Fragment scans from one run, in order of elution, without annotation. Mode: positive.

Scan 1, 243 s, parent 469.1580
# Mass	Rel. Int.
109.0327	4
126.1268	23
126.1350	6
191.0814	100
192.0872	7
227.0806	3
271.1172	3
289.1189	20
307.1302	100
308.1255	3
308.1414	5
325.1406	55
326.1392	5
327.1345	3
331.1374	4
371.1601	4
397.1407	13
415.1524	7
433.1689	3
451.1762	3
451.1928	3
469.1623	4

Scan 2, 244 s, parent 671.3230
# Mass	Rel. Int.
72.0792	53
133.0931	68
145.0753	58
153.0290	52
164.0661	83
164.0779	81
177.1099	78
194.1037	61
202.0919	81
207.0663	75
258.0996	61
270.1610	65
343.0955	63
362.1761	81
369.2132	67
423.1434	63
424.1524	61
442.1955	67
444.2147	56
448.2259	68
457.2484	72
466.2314	63
467.1750	70
480.2958	61
546.1371	59
552.2275	80
556.2703	68
581.1577	64
598.6475	62
618.9899	65
635.2960	53
639.3365	93
653.5467	100
654.2260	70
654.2528	85
654.3396	86

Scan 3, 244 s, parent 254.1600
# Mass	Rel. Int.
70.0649	54
71.0673	3
93.0690	4
95.0862	6
112.0872	11
127.0528	10
127.0606	10
128.0631	34
129.0718	18
129.0819	4
141.0734	8
143.0519	3
143.1151	5
152.0579	4
153.0686	13
153.0768	3
155.0435	6
155.0497	11
155.0892	8
156.0728	4
156.1383	31
157.0720	4
172.0768	100
173.0787	8
173.1653	9
173.1834	4
185.0621	4
208.1104	3
254.1562	10

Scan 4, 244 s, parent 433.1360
# Mass	Rel. Int.
81.0746	9
82.0662	10
84.0852	8
112.0537	11
120.0791	15
127.0493	15
149.0255	44
175.0998	12
177.1057	20
182.0925	9
186.0958	11
191.0842	100
207.0591	21
207.0712	53
209.1331	13
210.0852	10
242.0883	9
243.1125	9
261.1415	16
271.1174	12
297.1740	12
301.1706	9
302.1549	9
306.1161	12
307.1291	21
321.2483	12
351.1333	8
357.1462	10
371.1496	14
383.2076	10
387.2094	10
397.1769	12
415.2200	15
416.1364	9
416.2176	9
417.2161	10

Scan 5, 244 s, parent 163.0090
# Mass	Rel. Int.
63.0218	4
77.0403	100
79.0545	6
91.0522	4
91.0626	5
92.0260	49
92.0345	8
92.0632	5
93.0627	5
94.0662	4
105.0328	7
105.0381	9
107.0505	4
115.0530	6
118.0639	7
120.0789	5
127.0618	7
133.0296	21
133.0380	4
135.0438	6
161.0487	4

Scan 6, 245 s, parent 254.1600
# Mass	Rel. Int.
70.0655	100
79.0560	6
95.0837	3
96.0833	3
112.0863	13
112.0930	4
126.0576	5
127.0513	7
127.0601	5
128.0579	10
128.0649	33
129.0701	18
139.1224	6
141.0673	3
143.0501	5
143.0843	6
146.0892	4
152.0623	5
153.0692	16
155.0523	17
155.0924	8
156.0645	4
156.0804	5
156.1373	16
156.1460	7
157.0685	5
162.0923	3
165.0734	4
172.0764	86
173.0775	6
173.1654	4
179.0869	3
181.0778	5
185.0656	3
208.1146	5
236.1152	3

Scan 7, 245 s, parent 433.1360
# Mass	Rel. Int.
106.0398	10
111.0928	34
114.0929	14
128.0707	9
136.0712	12
137.0699	11
149.0241	31
149.0344	40
159.0852	10
169.0550	13
175.1131	10
191.0845	11
207.0664	100
207.0757	29
209.0913	10
210.0986	8
229.0424	13
231.1390	8
259.1104	8
260.1416	8
275.1756	12
286.1118	10
319.1951	8
333.2013	8
346.1635	8
352.1415	12
357.1683	9
371.1461	9
388.1814	10
389.1777	9
390.1500	11
398.2282	11
415.2242	12
415.2734	8
416.2085	11
416.2256	9

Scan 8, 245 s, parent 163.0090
# Mass	Rel. Int.
77.0395	100
78.0411	6
79.0583	4
80.9507	4
91.0529	11
92.0206	4
92.0276	29
93.0763	4
105.0372	12
108.0440	4
108.0794	3
115.0603	7
117.0640	4
118.0741	4
120.0208	7
120.0270	14
122.1006	3
123.0739	3
126.0473	5
129.0720	6
133.0216	4
133.0302	8
133.0361	7
135.0335	4
135.0462	10
135.0936	4
147.0727	4
147.0925	7
147.1000	6
148.0495	4

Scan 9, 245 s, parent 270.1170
# Mass	Rel. Int.
79.0545	21
79.0599	9
84.0465	9
91.0581	5
93.0704	4
103.0544	96
103.0632	18
104.0573	6
105.0707	7
107.0500	28
107.0821	6
122.0996	100
123.0951	6
123.1028	11
124.1117	9
125.0911	4
125.0998	3
126.0937	4
127.0839	4
129.1132	4
130.0489	7
131.0514	27
142.0649	4
142.1044	4
152.1123	5
172.0693	5
172.1057	3
177.0755	3
180.0837	4
188.0662	10
188.0773	3
188.0973	5
188.1099	4
213.0541	4
242.1175	6
252.1009	5

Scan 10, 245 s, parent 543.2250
# Mass	Rel. Int.
89.0554	3
89.0620	5
99.0466	5
114.0901	3
120.0810	50
120.0876	14
121.0830	4
133.0926	5
142.0857	37
146.0611	17
155.0726	5
177.1056	8
203.0829	5
207.0610	3
207.0731	3
213.1606	4
215.1315	3
221.0925	100
222.1011	5
233.1229	3
261.1705	5
289.3449	3
362.1741	4
363.1760	3
484.1820	3
500.3211	3

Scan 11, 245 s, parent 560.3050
# Mass	Rel. Int.
69.0360	6
89.0614	36
99.0457	27
111.0465	17
129.0569	16
131.0688	9
133.0862	100
134.0905	6
137.0605	11
144.0779	7
151.0951	7
155.0705	42
157.0575	5
173.0827	8
175.0992	11
177.1131	31
199.0941	13
207.0644	14
207.0735	8
208.0740	6
217.1073	10
221.1338	6
234.0853	5
239.1460	7
243.1220	17
248.1662	16
261.1436	6
265.1809	6
287.1507	6
301.1696	8
305.1584	13
504.1955	5
542.1927	7
543.1908	7
543.2938	19
543.3192	15

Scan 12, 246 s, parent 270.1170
# Mass	Rel. Int.
77.0382	7
79.0502	13
79.0611	8
96.0457	9
102.0513	9
103.0547	100
105.0688	9
107.0472	31
107.0839	7
112.1123	12
122.0962	79
122.1044	30
123.0830	7
123.1023	9
126.0960	7
143.0831	7
148.0758	8
153.0792	14
159.0824	7
160.0543	7
160.0725	11
168.0953	8
168.1090	8
170.1198	11
172.0787	10
177.1436	7
183.1570	10
188.0721	34
188.0843	17
188.1073	9
189.0750	11
189.1002	10
228.0829	7
228.1304	7
238.1461	8
270.1132	16

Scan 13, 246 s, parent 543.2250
# Mass	Rel. Int.
89.0618	3
99.0499	7
114.0888	5
114.0951	6
120.0810	56
120.0906	8
121.0861	3
133.0864	11
142.0864	45
143.1023	4
146.0605	12
146.0693	13
155.0730	6
177.1095	10
190.1318	4
203.0895	5
207.0608	4
207.0736	6
221.0935	100
222.0982	4
222.1070	4
287.1369	6
526.2939	3

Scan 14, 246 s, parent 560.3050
# Mass	Rel. Int.
87.0459	13
89.0608	47
99.0447	26
99.0517	11
111.0432	11
125.0609	9
129.0530	5
133.0858	100
155.0706	25
173.0827	18
175.0976	8
177.1091	14
177.1188	16
195.1293	6
199.0942	8
207.0686	12
218.1158	8
221.1357	6
243.1190	12
248.1642	20
261.1346	15
265.1086	7
284.2046	6
287.1553	11
288.1564	6
305.1543	6
305.1651	8
362.2101	7
499.2202	6
499.2832	6
516.2344	6
542.1954	7
542.2739	6
543.1901	10
543.3043	37
560.3021	14

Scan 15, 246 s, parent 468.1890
# Mass	Rel. Int.
85.0374	4
112.1189	6
114.0928	3
119.0877	3
126.1390	4
140.0689	5
140.0777	5
148.0744	6
148.0829	4
149.0229	6
170.1032	5
177.1061	4
188.1440	4
206.1545	3
206.1894	4
207.0642	4
208.1352	6
210.1488	4
239.1584	3
243.1442	4
265.1037	6
287.1442	8
288.1524	4
288.2346	88
289.2387	9
299.1424	15
300.1453	7
306.2535	5
327.1339	100
328.1331	8
328.1487	6
336.1223	3
408.2242	4
450.1978	6
450.2125	17
451.1599	4

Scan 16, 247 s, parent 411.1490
# Mass	Rel. Int.
100.1149	12
130.0525	12
144.0650	7
144.0728	8
149.0248	66
150.0255	5
169.0625	15
184.1350	6
189.0538	14
189.0635	6
192.0772	5
195.1033	10
207.0661	100
220.0864	5
247.1089	5
260.0912	8
265.1045	75
265.1139	35
266.1139	11
294.0819	8
299.2394	6
312.2680	7
318.0999	18
329.0891	5
330.0885	6
330.1043	12
330.1393	43
348.1165	5
348.1725	5
365.2569	6
366.1554	7
393.2084	6
393.2382	9
394.1617	10
394.2038	5
394.2432	9

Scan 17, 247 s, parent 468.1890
# Mass	Rel. Int.
86.1000	5
100.1108	5
126.1275	5
139.1180	5
140.0703	9
148.0777	23
149.0192	5
149.0282	4
153.0900	4
178.1226	4
207.0647	12
207.0798	11
226.0875	5
243.1174	10
255.1728	5
262.2338	5
265.1042	8
270.1245	5
287.1410	18
288.2332	51
289.2373	10
294.1225	7
299.1410	22
302.1576	4
327.1368	100
328.1343	9
328.1498	6
350.1545	6
368.1614	7
386.1313	7
397.2156	4
450.1838	9
450.2111	18
451.2097	4
451.2347	5
468.1905	17

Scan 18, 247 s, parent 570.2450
# Mass	Rel. Int.
69.0431	36
86.0963	37
129.1055	39
136.0807	34
147.0726	42
149.0201	39
154.0692	40
177.0928	88
177.1035	100
183.1473	34
189.0858	34
207.0688	46
213.1577	40
215.1199	34
227.1802	55
229.1533	39
241.1222	34
243.0662	33
259.1509	54
265.1119	39
271.1067	35
287.1351	86
287.1465	45
317.0347	31
339.6753	50
342.1983	39
343.1686	37
385.6908	45
422.1948	43
468.2534	49
492.7091	33
526.2101	31
535.1760	33
552.3142	33
552.4124	34
553.3583	50

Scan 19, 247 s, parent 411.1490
# Mass	Rel. Int.
84.0459	7
91.0591	4
98.0607	7
100.1153	7
115.0880	4
121.0309	12
121.0391	4
130.0481	8
135.0729	5
144.0639	9
144.0761	7
149.0236	85
160.0817	4
166.0692	7
169.0564	4
187.0766	13
189.0564	12
191.0783	4
207.0658	100
208.0707	4
214.0691	5
215.0519	5
250.0925	5
265.1089	95
266.1165	9
269.1006	9
284.0974	9
284.1355	5
312.0943	6
318.1011	6
329.1141	5
330.0954	18
330.1335	10
330.1626	8
340.2380	5
394.1364	6

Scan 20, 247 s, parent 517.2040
# Mass	Rel. Int.
347.0960	18
349.1103	100
350.1140	7

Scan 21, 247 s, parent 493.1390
# Mass	Rel. Int.
91.0556	5
118.0659	100
120.0816	31
136.0768	15
146.0612	21
149.0238	58
150.0264	4
164.0723	41
165.0553	26
182.0816	46
207.0704	3
232.0803	4
248.0724	23
250.0825	12
250.0942	11
251.0934	4
312.0885	23
313.0930	4
380.2599	5

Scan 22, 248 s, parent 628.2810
# Mass	Rel. Int.
114.0557	24
114.0650	3
120.0808	100
121.0889	5
143.0807	3
146.0576	13
146.0658	16
147.0679	6
171.0773	72
172.0794	6
188.1577	3
203.0835	39
220.1414	3
259.1411	3
277.1556	96
278.1599	17
282.1117	4
290.1496	5
316.1297	57
317.1349	18
429.2136	3
446.2171	4
447.2243	34
447.2479	5
448.2240	10
448.2454	5
497.2039	4
585.2488	4
628.2738	6

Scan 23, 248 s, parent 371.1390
# Mass	Rel. Int.
107.0897	5
111.0476	8
112.1142	13
114.0925	13
120.0830	5
125.0656	6
145.1035	6
147.1236	5
149.0251	5
149.0366	5
149.0558	5
150.0289	5
157.0486	10
170.1094	6
174.0818	4
179.0335	26
191.1156	9
203.0520	18
203.0607	22
207.1667	5
208.0724	5
209.0692	5
215.0570	22
224.1684	5
225.0998	6
232.0965	5
234.1658	7
252.1736	6
255.1152	6
256.0946	6
268.1923	5
270.1180	4
270.1837	12
272.1595	9
273.0957	100
290.1364	7

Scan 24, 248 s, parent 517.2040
# Mass	Rel. Int.
347.0970	18
348.1042	3
349.1108	100
350.1131	7
350.1282	3

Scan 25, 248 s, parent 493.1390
# Mass	Rel. Int.
91.0526	3
118.0654	100
119.0682	5
120.0817	27
136.0770	13
146.0608	15
149.0237	57
164.0717	32
165.0553	26
182.0819	41
207.0673	5
232.0760	4
248.0708	20
250.0875	17
312.0892	19
380.2520	4

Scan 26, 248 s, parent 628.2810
# Mass	Rel. Int.
114.0549	27
114.0617	11
120.0810	88
121.0863	5
137.0731	5
146.0579	33
146.0699	6
171.0757	55
171.0846	14
177.1002	6
203.0776	8
203.0854	20
203.0957	6
204.0815	4
207.0731	8
220.1331	6
231.1521	5
271.1154	6
277.1566	100
278.1559	14
278.1702	4
290.1447	4
316.1301	58
317.1344	10
327.1430	3
334.1799	5
429.2154	5
435.1804	4
447.2267	33
448.2287	6
567.2657	5
585.2466	7
585.2704	15
611.2695	4
623.0177	5
628.2837	11

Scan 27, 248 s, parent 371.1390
# Mass	Rel. Int.
68.0620	8
95.0515	8
97.0668	8
99.0104	18
114.0933	13
125.0596	9
133.1034	8
134.0614	7
135.0413	8
135.0812	8
135.0861	20
141.1267	12
149.0268	7
157.0529	17
161.1263	9
172.0966	8
179.0331	18
183.0836	9
191.0686	8
192.1420	7
201.0433	8
203.0525	48
204.1041	8
215.0530	31
270.1438	8
270.1806	23
272.1207	11
273.0948	100
274.0977	10
289.1141	7
290.1386	16
290.1874	9
314.1154	8
325.1861	7
354.0948	8
354.2080	18

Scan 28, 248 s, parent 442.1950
# Mass	Rel. Int.
86.0964	3
104.1078	34
149.0231	5
184.0747	100
185.0782	6
207.0723	4
424.2100	6

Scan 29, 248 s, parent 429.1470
# Mass	Rel. Int.
86.0931	9
99.0099	13
110.0695	34
110.0769	35
111.0479	9
112.1174	8
157.0484	45
157.0575	24
164.1196	6
177.0978	6
179.0321	31
183.1119	7
185.1668	8
203.0519	25
205.1244	9
207.0651	22
215.0549	15
215.0871	13
215.0992	14
242.1099	6
249.1102	9
251.1508	8
255.0850	22
265.1075	14
267.1225	100
268.1266	14
273.0928	8
313.1323	7
325.0843	13
325.1012	18
348.1594	8
371.0948	14
411.1349	7
411.1855	8
412.1721	7
429.1458	38

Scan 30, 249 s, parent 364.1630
# Mass	Rel. Int.
67.0556	16
70.0684	15
91.0554	53
98.0676	18
105.0715	19
110.0653	17
112.0964	31
112.1161	22
116.0714	18
118.0655	23
120.0845	27
123.0450	28
133.1047	44
135.0704	41
136.0798	32
138.0631	16
140.0796	21
147.0448	26
149.0255	29
152.0541	25
158.0931	24
159.0947	21
159.1032	21
165.0615	15
175.1217	23
180.1407	54
201.0988	100
201.1088	17
202.1028	17
203.0825	42
244.1630	19
254.1282	36
283.1294	28
305.1712	34
320.1674	22
364.1658	24

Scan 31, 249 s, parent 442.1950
# Mass	Rel. Int.
86.0984	4
104.1076	30
114.0943	4
149.0213	5
149.0302	3
184.0744	100
207.0631	4
207.0745	5
263.0591	3
302.1077	3
343.1797	3
360.1356	4
424.2072	5
425.2137	4

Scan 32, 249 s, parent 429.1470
# Mass	Rel. Int.
99.0105	64
100.1149	13
110.0751	89
132.0820	12
133.0872	15
149.0231	21
151.0395	12
157.0491	100
157.0586	24
160.0690	12
177.1013	12
179.0317	31
179.0424	22
197.0454	34
203.0613	37
207.0668	53
215.0532	21
215.0952	58
223.1566	14
254.0542	11
255.0851	70
265.1075	27
267.1226	76
273.0987	12
276.1541	11
299.1110	13
325.0893	51
330.1385	15
337.2117	11
348.1402	11
370.2113	11
371.0880	16
411.1748	11
412.1973	13
412.2339	17
412.2706	17

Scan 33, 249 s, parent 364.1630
# Mass	Rel. Int.
70.0670	42
79.0573	28
91.0596	56
105.0712	49
107.0864	24
110.1012	47
112.0839	31
116.0720	24
118.0632	27
119.0504	42
123.0424	36
133.1006	37
135.0692	63
136.0642	23
136.0766	36
140.0850	61
146.0663	45
148.0516	28
149.0227	47
152.0527	53
152.0598	40
158.0968	30
159.1006	59
175.1209	47
180.1403	48
192.1743	29
201.0988	100
201.1066	46
202.0940	26
202.1082	37
203.0841	42
264.1239	32
283.1442	26
286.1311	30
305.1638	39
320.1877	32

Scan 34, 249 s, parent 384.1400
# Mass	Rel. Int.
149.0238	35
189.0562	14
207.0659	100
208.0715	10
265.1070	48
266.1107	6
302.1002	10
302.1142	5

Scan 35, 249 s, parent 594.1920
# Mass	Rel. Int.
120.0808	100
121.0863	5
146.0605	29
147.0713	3
149.0207	4
149.0296	4
247.1095	13
248.0714	5
250.0889	34
265.1176	21
265.1362	3
268.0996	8
294.0781	15
295.0750	3
413.1338	20
414.1325	3

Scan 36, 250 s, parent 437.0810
# Mass	Rel. Int.
104.1139	15
116.0833	14
149.0236	68
166.0866	12
171.1038	10
188.0826	13
189.0984	10
193.0490	18
207.0641	100
207.0749	46
208.0806	18
209.1283	9
213.1650	10
237.0789	30
243.1134	12
245.0686	9
262.1120	12
277.0738	17
280.2041	10
281.1641	10
291.1233	10
298.1501	11
300.1374	14
318.1231	11
321.0973	85
322.1729	10
329.2220	14
338.1052	15
338.2184	23
347.1179	14
356.1098	19
366.2088	10
419.2294	12
420.1873	13
420.2164	16
420.2916	12

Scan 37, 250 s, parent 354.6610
# Mass	Rel. Int.
91.0520	21
104.1124	30
107.0626	18
108.0838	18
109.1022	19
112.1087	20
112.1154	38
114.0602	17
114.0914	61
123.0957	22
137.0567	23
149.0248	40
149.1003	21
192.0812	21
193.0495	22
196.0859	30
201.1033	37
210.0909	17
210.1025	31
212.0648	23
212.0905	22
215.0526	27
223.1125	20
228.1025	19
246.1289	17
252.0965	29
255.1504	18
256.0941	21
272.0919	32
274.0825	37
274.1056	100
274.1196	54
279.1422	18
291.1764	26
298.1713	18
338.1739	24

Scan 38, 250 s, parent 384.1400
# Mass	Rel. Int.
149.0236	24
189.0559	13
207.0658	100
208.0693	10
265.1067	54
266.1123	5
302.1015	6

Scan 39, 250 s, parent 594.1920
# Mass	Rel. Int.
120.0811	100
121.0823	3
121.0910	3
146.0596	30
149.0227	6
208.0960	3
247.1083	10
248.0684	3
250.0878	25
251.0865	3
265.1164	24
265.1289	8
268.0981	9
294.0767	10
413.1382	20
414.1375	5

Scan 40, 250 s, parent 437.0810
# Mass	Rel. Int.
81.0703	9
116.0755	8
116.0901	15
130.0504	17
146.0657	17
149.0255	100
151.0833	13
156.0784	9
157.0497	10
160.0711	9
193.0427	12
193.0532	12
206.1136	10
207.0614	50
207.0697	50
209.1234	16
229.1723	9
232.0580	10
233.0375	10
237.0724	24
237.0849	26
245.1714	11
275.0979	9
321.0998	36
327.1392	8
334.1390	10
338.2291	21
342.1590	12
347.0720	13
347.0907	12
380.1410	9
391.1127	9
405.2100	9
419.0902	10
419.1746	21
419.2692	9

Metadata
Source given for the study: cover crops
Preparation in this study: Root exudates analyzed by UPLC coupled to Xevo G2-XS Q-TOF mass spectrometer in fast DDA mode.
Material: root exudate
Title: CoverCrop RootExudates LCMS/MS DDA
Keywords: cover crops
MassIVE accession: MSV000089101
